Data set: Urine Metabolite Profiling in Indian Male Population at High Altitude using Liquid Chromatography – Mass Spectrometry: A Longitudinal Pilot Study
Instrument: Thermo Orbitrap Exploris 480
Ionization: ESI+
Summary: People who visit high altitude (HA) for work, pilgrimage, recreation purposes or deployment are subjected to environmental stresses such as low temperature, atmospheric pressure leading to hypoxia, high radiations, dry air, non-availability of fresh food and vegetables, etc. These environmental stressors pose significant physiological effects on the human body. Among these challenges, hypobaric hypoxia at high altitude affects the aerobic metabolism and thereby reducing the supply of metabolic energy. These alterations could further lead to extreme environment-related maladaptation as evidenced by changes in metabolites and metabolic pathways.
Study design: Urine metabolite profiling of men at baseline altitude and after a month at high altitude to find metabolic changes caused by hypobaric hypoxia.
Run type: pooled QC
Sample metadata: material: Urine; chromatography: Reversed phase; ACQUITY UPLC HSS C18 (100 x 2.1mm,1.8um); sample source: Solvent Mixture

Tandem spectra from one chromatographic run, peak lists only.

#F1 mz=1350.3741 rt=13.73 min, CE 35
strong (>30%): 149.0450 221.0846 225.0431 239.0952 281.0513 285.0100 299.0620 355.0705 359.0289
medium (5-30%): 167.0555 300.0624 341.0181 344.9768 360.0293

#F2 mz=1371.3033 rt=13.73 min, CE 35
strong (>30%): 218.2457 262.9957 285.0102 359.0310 442.2295 669.6365

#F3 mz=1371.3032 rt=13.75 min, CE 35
strong (>30%): 209.9071 285.0094 299.0642 355.0695 488.7099 551.0795 1359.2462

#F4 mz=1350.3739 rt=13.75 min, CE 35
strong (>30%): 149.0450 221.0846 225.0432 239.0952 281.0514 285.0100 299.0620 355.0705 359.0290
medium (5-30%): 167.0556 222.0850 300.0623 341.0180 360.0295

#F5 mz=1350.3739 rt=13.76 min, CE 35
strong (>30%): 149.0450 221.0846 225.0431 239.0952 281.0514 285.0100 299.0619 355.0704 359.0288
medium (5-30%): 167.0556 222.0850 300.0623 341.0180 360.0293

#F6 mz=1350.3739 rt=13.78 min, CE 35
strong (>30%): 149.0450 167.0555 221.0846 225.0431 239.0952 281.0515 285.0099 299.0620 355.0705 359.0289
medium (5-30%): 222.0850 300.0625 341.0181 360.0293

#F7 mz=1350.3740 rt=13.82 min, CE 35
strong (>30%): 149.0450 221.0846 225.0431 239.0952 281.0514 285.0099 299.0620 355.0703 359.0289
medium (5-30%): 167.0556 222.0848 300.0624 341.0181 360.0291

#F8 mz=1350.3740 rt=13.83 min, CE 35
strong (>30%): 149.0450 221.0845 225.0431 239.0953 281.0514 285.0099 299.0620 355.0704 359.0289
medium (5-30%): 167.0555 222.0848 300.0623 341.0181 360.0292

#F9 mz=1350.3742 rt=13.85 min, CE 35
strong (>30%): 149.0450 221.0846 225.0432 239.0953 281.0515 285.0100 299.0620 355.0705 359.0290
medium (5-30%): 167.0556 222.0851 300.0626 341.0181 360.0295

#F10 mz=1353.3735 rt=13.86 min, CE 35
strong (>30%): 149.0450 221.0846 225.0431 239.0952 281.0514 285.0100 299.0620 355.0704 359.0289
medium (5-30%): 167.0555 222.0853 300.0624 341.0180 360.0293

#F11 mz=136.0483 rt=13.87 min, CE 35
strong (>30%): 136.0482
weak (<5%): 91.0542

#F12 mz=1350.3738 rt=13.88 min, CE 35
strong (>30%): 149.0450 221.0846 225.0432 239.0953 281.0515 285.0101 299.0620 355.0705 359.0289
medium (5-30%): 167.0555 222.0849 300.0623 341.0183 360.0292

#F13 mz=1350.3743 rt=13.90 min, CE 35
strong (>30%): 149.0450 221.0845 225.0431 239.0953 281.0514 285.0099 299.0620 355.0704 359.0289
medium (5-30%): 167.0556 222.0849 300.0623 341.0181 360.0292

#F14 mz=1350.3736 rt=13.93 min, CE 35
strong (>30%): 149.0449 221.0845 225.0431 239.0951 281.0513 285.0099 299.0619 355.0703 359.0288
medium (5-30%): 167.0555 222.0849 300.0622 341.0181 360.0292

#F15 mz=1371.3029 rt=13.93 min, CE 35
strong (>30%): 145.0340 149.0451 225.0437 281.0514 285.0106 286.0107 299.0636 341.0206 355.0710 359.0289 515.1591
medium (5-30%): 143.0497 360.0326 448.7325

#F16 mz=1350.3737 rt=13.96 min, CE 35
strong (>30%): 149.0450 221.0846 225.0432 239.0953 281.0514 285.0100 299.0620 355.0705 359.0290
medium (5-30%): 167.0555 222.0850 300.0625 341.0181 360.0297

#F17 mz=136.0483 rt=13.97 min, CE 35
strong (>30%): 136.0483
weak (<5%): 60.0643

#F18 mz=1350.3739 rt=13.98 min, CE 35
strong (>30%): 149.0450 221.0846 225.0431 239.0952 281.0514 285.0100 299.0620 355.0704 359.0289
medium (5-30%): 167.0555 222.0850 300.0622 341.0181 360.0293

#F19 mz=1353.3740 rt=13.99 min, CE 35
strong (>30%): 149.0450 167.0556 221.0846 225.0431 239.0953 281.0514 285.0100 299.0620 355.0704 359.0289
medium (5-30%): 222.0851 300.0623 341.0180 360.0294

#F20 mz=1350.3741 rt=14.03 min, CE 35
strong (>30%): 149.0451 221.0847 225.0432 239.0954 281.0515 285.0101 299.0621 341.0182 355.0706 359.0290
medium (5-30%): 167.0557 222.0851 300.0626 360.0297

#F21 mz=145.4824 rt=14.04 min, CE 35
strong (>30%): 121.9662
medium (5-30%): 62.9291 103.9557
weak (<5%): 100.0758 131.9618

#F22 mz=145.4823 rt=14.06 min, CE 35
strong (>30%): 121.9663
medium (5-30%): 62.9291 103.9557
weak (<5%): 100.0758 122.9695 131.9619

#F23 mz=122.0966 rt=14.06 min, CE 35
strong (>30%): 122.0965
medium (5-30%): 82.0526
weak (<5%): 42.0339

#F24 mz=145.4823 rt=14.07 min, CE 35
strong (>30%): 121.9663
medium (5-30%): 62.9291 103.9557
weak (<5%): 100.0758 131.9620

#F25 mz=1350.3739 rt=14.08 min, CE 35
strong (>30%): 149.0450 221.0845 225.0431 239.0952 281.0514 285.0099 299.0619 355.0704 359.0289
medium (5-30%): 167.0556 222.0848 300.0626 341.0180 360.0294

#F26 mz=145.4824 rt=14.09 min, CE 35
strong (>30%): 103.9557 121.9662
medium (5-30%): 62.9291 100.0758 131.9619
weak (<5%): 86.0601 100.1122 122.9694

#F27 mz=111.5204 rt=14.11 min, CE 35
strong (>30%): 42.0339 68.0076 88.0043 89.0021 91.0235
medium (5-30%): 59.0023 77.0128 77.9988 78.9990 79.9967 87.0042 90.0087 100.0108 100.0288

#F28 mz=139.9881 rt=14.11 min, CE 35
strong (>30%): 101.0711
medium (5-30%): 89.0185 118.9675
weak (<5%): 80.0134 84.0445 98.0238 100.9570 113.9640 114.0665

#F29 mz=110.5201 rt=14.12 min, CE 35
strong (>30%): 77.9988 87.0041
medium (5-30%): 42.0339 88.0043 99.0139
weak (<5%): 68.9934 78.9990 90.0086 96.0093

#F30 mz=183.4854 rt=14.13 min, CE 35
strong (>30%): 97.9688 113.9638 141.9587
medium (5-30%): 138.9954 154.9905 159.9693
weak (<5%): 56.9423 72.9374 131.9743 142.0320

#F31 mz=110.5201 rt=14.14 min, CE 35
strong (>30%): 77.9988 87.0041
medium (5-30%): 42.0339
weak (<5%): 68.9935 88.0043 90.0087 96.0094 99.0141

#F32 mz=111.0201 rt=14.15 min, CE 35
strong (>30%): 77.9988 87.0041
medium (5-30%): 42.0339
weak (<5%): 68.9935 88.0042 90.0087 99.0139

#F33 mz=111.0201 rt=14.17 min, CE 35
strong (>30%): 77.9988 87.0041
medium (5-30%): 42.0339
weak (<5%): 68.9935 83.0604 88.0041 90.0086 96.0093 99.0139

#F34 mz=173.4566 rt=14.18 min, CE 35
strong (>30%): 131.9299 149.9405
medium (5-30%): 90.9033 113.9637 146.0603
weak (<5%): 68.0495 100.0758 110.0602 114.0549 128.0707 131.0816 132.0809 132.9696 156.1024

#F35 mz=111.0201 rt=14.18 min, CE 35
strong (>30%): 77.9988 87.0041
medium (5-30%): 42.0339
weak (<5%): 68.9934 83.0604 88.0042 90.0087 96.0093 99.0138

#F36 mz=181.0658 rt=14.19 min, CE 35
strong (>30%): 105.0335
medium (5-30%): 106.0369
weak (<5%): 111.9684 135.0554

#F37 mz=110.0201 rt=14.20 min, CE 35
strong (>30%): 77.9988 87.0041
medium (5-30%): 42.0339 110.0201
weak (<5%): 68.9934 88.0042 90.0086 96.0094 99.0140

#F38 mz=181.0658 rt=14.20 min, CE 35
strong (>30%): 105.0336
medium (5-30%): 106.0369
weak (<5%): 135.0555

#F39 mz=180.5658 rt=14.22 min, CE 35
strong (>30%): 105.0336
medium (5-30%): 106.0370
weak (<5%): 135.0554

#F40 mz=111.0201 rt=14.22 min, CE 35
strong (>30%): 77.9988 87.0041
medium (5-30%): 42.0339
weak (<5%): 68.0076 68.9935 83.0492 83.0604 88.0041 90.0086 96.0094 99.0140

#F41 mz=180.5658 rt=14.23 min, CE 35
strong (>30%): 105.0336
medium (5-30%): 106.0370
weak (<5%): 135.0554

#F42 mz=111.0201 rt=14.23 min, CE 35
strong (>30%): 77.9988 87.0041
medium (5-30%): 42.0339
weak (<5%): 68.9935 83.0605 88.0042 90.0086 96.0094 99.0139

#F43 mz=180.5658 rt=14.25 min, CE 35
strong (>30%): 105.0335
medium (5-30%): 106.0369
weak (<5%): 135.0554

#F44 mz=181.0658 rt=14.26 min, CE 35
strong (>30%): 105.0336
medium (5-30%): 106.0369
weak (<5%): 69.0335 135.0554

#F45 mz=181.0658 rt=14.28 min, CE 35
strong (>30%): 105.0335
medium (5-30%): 106.0369
weak (<5%): 135.0554

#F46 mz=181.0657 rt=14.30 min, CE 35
strong (>30%): 105.0335
medium (5-30%): 106.0369
weak (<5%): 135.0555

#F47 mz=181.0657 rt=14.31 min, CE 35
strong (>30%): 105.0336
medium (5-30%): 106.0369
weak (<5%): 135.0554

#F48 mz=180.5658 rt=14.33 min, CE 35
strong (>30%): 105.0336
medium (5-30%): 106.0369
weak (<5%): 135.0554

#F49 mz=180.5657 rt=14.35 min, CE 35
strong (>30%): 105.0335
medium (5-30%): 106.0369
weak (<5%): 135.0554

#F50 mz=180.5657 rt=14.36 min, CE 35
strong (>30%): 105.0335
medium (5-30%): 106.0369
weak (<5%): 135.0554

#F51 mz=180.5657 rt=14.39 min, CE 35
strong (>30%): 105.0335
medium (5-30%): 106.0369
weak (<5%): 135.0554

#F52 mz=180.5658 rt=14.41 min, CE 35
strong (>30%): 105.0336
medium (5-30%): 106.0369
weak (<5%): 135.0555

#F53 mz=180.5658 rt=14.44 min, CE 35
strong (>30%): 105.0335
medium (5-30%): 106.0369
weak (<5%): 135.0554

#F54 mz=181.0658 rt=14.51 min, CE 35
strong (>30%): 105.0335
medium (5-30%): 106.0369
weak (<5%): 135.0553

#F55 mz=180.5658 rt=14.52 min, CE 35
strong (>30%): 105.0335
medium (5-30%): 106.0369
weak (<5%): 135.0554

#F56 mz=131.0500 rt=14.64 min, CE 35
strong (>30%): 84.0444
medium (5-30%): 85.0478 89.0185
weak (<5%): 61.0397 71.0492 74.0237 84.0808 85.0649 88.0394 98.0238 112.0758 113.0598 114.0915 131.0534

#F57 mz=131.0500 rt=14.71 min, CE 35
strong (>30%): 84.0444
weak (<5%): 74.0237 84.0808 85.0478 85.0649 88.0394 89.0184 98.0237 114.0913

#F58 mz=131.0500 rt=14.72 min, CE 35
strong (>30%): 84.0444
medium (5-30%): 85.0478
weak (<5%): 74.0237 84.0808 85.0648 88.0393 89.0185 98.0237 114.0913

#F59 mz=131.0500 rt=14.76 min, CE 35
strong (>30%): 84.0444
weak (<5%): 71.0492 74.0237 84.0807 85.0478 85.0648 88.0393 89.0185 98.0237 113.0598 114.0915

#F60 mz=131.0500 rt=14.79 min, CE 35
strong (>30%): 84.0444
medium (5-30%): 85.0478
weak (<5%): 74.0237 84.0808 85.0648 88.0394 89.0184 98.0238 114.0914

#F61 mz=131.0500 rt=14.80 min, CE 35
strong (>30%): 84.0444
weak (<5%): 74.0237 84.0808 85.0478 85.0649 88.0393 89.0185 98.0238 114.0914 131.0540

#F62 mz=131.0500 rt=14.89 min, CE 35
strong (>30%): 84.0444
medium (5-30%): 85.0478
weak (<5%): 74.0237 84.0808 85.0649 88.0394 89.0183 98.0237 114.0913 131.0540

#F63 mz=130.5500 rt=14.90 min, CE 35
strong (>30%): 84.0444
medium (5-30%): 85.0478
weak (<5%): 74.0237 84.0808 85.0649 88.0394 89.0184 98.0236 114.0914

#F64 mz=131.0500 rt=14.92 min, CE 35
strong (>30%): 84.0444
weak (<5%): 74.0237 84.0808 85.0478 85.0649 88.0394 89.0185 114.0913

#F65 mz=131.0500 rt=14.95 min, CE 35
strong (>30%): 84.0444
medium (5-30%): 85.0478
weak (<5%): 74.0237 84.0808 85.0648 88.0393 89.0184

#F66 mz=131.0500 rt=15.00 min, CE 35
strong (>30%): 84.0444
weak (<5%): 74.0237 84.0808 85.0478 85.0648 88.0393 89.0184 114.0914

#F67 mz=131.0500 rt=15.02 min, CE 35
strong (>30%): 84.0444
medium (5-30%): 85.0478
weak (<5%): 74.0237 84.0809 85.0648 88.0394 89.0184 114.0915

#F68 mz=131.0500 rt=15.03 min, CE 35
strong (>30%): 84.0444
weak (<5%): 74.0237 84.0808 85.0478 85.0649 88.0393 98.0238 114.0914 131.0538

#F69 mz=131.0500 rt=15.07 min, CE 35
strong (>30%): 84.0444
weak (<5%): 74.0237 84.0809 85.0478 85.0648 88.0393 89.0184 114.0914

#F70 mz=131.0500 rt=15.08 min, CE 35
strong (>30%): 84.0444
medium (5-30%): 85.0478
weak (<5%): 74.0238 84.0808 85.0648 88.0394 89.0184 98.0238 114.0914

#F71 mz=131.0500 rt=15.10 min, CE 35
strong (>30%): 84.0444
weak (<5%): 74.0237 84.0808 85.0478 85.0648 88.0393 89.0185 114.0915

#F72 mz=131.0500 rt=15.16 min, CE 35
strong (>30%): 84.0444
weak (<5%): 74.0238 84.0808 85.0478 85.0649 88.0393 89.0185 98.0238 131.0539

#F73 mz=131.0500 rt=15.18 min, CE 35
strong (>30%): 84.0444
weak (<5%): 74.0237 84.0808 85.0478 85.0648 88.0393

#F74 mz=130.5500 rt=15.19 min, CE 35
strong (>30%): 84.0444
medium (5-30%): 85.0478
weak (<5%): 74.0237 84.0809 85.0648 88.0393 89.0184 98.0239 114.0914

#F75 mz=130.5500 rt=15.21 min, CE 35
strong (>30%): 84.0444
weak (<5%): 74.0237 84.0808 85.0478 85.0648 88.0393 89.0184 114.0914

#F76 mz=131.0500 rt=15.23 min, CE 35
strong (>30%): 84.0444
medium (5-30%): 85.0478
weak (<5%): 74.0237 84.0809 85.0648 88.0393 114.0915 131.0539

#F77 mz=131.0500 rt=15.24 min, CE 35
strong (>30%): 84.0444
medium (5-30%): 85.0478
weak (<5%): 74.0237 84.0808 85.0648 88.0393 89.0185 131.0540

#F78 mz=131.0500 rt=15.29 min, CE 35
strong (>30%): 84.0444
weak (<5%): 74.0237 84.0808 85.0478 85.0649 88.0393 89.0184 131.0540

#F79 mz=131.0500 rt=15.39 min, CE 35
strong (>30%): 84.0444
medium (5-30%): 85.0478
weak (<5%): 74.0238 84.0808 85.0648 88.0394 89.0185 114.0914 131.0540

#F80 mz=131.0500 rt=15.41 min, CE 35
strong (>30%): 84.0445
medium (5-30%): 85.0478
weak (<5%): 74.0237 84.0808 85.0649 88.0394 89.0186 114.0913 131.0539

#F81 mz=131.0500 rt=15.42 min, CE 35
strong (>30%): 84.0444
medium (5-30%): 85.0478
weak (<5%): 74.0237 84.0808 85.0649 88.0394 89.0185 98.0237 131.0540

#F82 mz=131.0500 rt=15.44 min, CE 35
strong (>30%): 84.0445
weak (<5%): 74.0237 84.0809 85.0479 85.0649 88.0393 89.0185 114.0915 131.0538

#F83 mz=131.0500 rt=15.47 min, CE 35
strong (>30%): 84.0444
medium (5-30%): 85.0478
weak (<5%): 74.0237 84.0808 85.0648 88.0393

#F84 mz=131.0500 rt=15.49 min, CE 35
strong (>30%): 84.0444
medium (5-30%): 85.0478
weak (<5%): 74.0237 84.0808 85.0648 88.0394 98.0237 114.0914 131.0539

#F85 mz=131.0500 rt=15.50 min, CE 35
strong (>30%): 84.0444
weak (<5%): 74.0237 84.0809 85.0478 85.0648 88.0393 89.0183 114.0915 131.0540

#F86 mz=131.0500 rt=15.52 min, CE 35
strong (>30%): 84.0444
medium (5-30%): 85.0478
weak (<5%): 74.0237 84.0809 85.0649 88.0394 114.0914 131.0539

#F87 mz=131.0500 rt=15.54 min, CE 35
strong (>30%): 84.0444
weak (<5%): 74.0237 84.0809 85.0478 85.0648 113.0598 114.0914 131.0539

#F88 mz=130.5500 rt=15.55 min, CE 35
strong (>30%): 84.0444
medium (5-30%): 85.0478
weak (<5%): 74.0237 84.0808 85.0648 88.0393 89.0185

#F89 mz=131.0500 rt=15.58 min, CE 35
strong (>30%): 84.0444
medium (5-30%): 85.0478
weak (<5%): 71.0492 74.0237 84.0809 85.0648 88.0394 89.0184 114.0913 131.0538

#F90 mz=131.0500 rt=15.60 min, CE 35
strong (>30%): 84.0445
medium (5-30%): 85.0478
weak (<5%): 74.0238 84.0808 85.0649 88.0393 89.0186 114.0914 131.0539

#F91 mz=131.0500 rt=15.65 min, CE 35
strong (>30%): 84.0444
medium (5-30%): 85.0478
weak (<5%): 74.0237 84.0808 85.0648 88.0394 89.0185 131.0539
